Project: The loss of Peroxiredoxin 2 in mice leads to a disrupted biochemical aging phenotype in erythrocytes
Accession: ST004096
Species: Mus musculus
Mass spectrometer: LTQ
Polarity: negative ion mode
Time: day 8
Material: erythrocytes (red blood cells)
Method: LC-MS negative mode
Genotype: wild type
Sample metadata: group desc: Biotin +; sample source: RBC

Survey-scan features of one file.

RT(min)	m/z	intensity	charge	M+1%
3.83	310.5	2.0e3	-	-
3.83	296.3	1.6e3	-	-
3.83	805.8	1.5e3	-	-
3.83	345.2	1.3e3	-	-
3.84	249.2	3.2e3	-	-
3.84	329.1	2.3e3	-	-
3.84	412.5	1.8e3	-	-
3.84	414.8	1.6e3	-	-
3.84	332.8	1.4e3	-	-
3.85	434.4	2.1e3	-	-
3.85	458.2	1.6e3	-	-
3.85	408.8	1.4e3	-	-
3.85	502.4	2.0e3	-	-
3.85	262.3	1.7e3	-	-
3.86	454.9	2.0e3	-	-
3.86	314.2	1.9e3	-	-
3.86	506.9	1.4e3	-	-
3.86	335.6	1.4e3	-	-
3.87	313.1	3.6e3	-	-
3.87	736.6	1.4e3	-	-
3.88	418.4	3.2e3	-	-
3.88	456.4	1.7e3	-	-
3.88	224.2	1.6e3	-	-
3.88	273.0	3.0e3	-	-
3.88	286.6	2.4e3	-	-
3.88	397.4	1.9e3	-	-
3.88	524.1	1.8e3	-	-
3.88	638.7	1.7e3	1	61
3.88	367.2	1.6e3	-	-
3.88	396.6	1.4e3	-	-
3.88	355.9	1.4e3	-	-
3.90	381.1	1.4e3	-	-
3.90	390.6	1.3e3	-	-
3.91	333.6	2.2e3	-	-
3.91	365.2	2.0e3	-	-
3.91	300.4	1.6e3	-	-
3.91	384.9	1.4e3	-	-
3.91	491.6	1.4e3	-	-
3.91	206.2	1.7e3	-	-
3.91	325.0	1.5e3	-	-
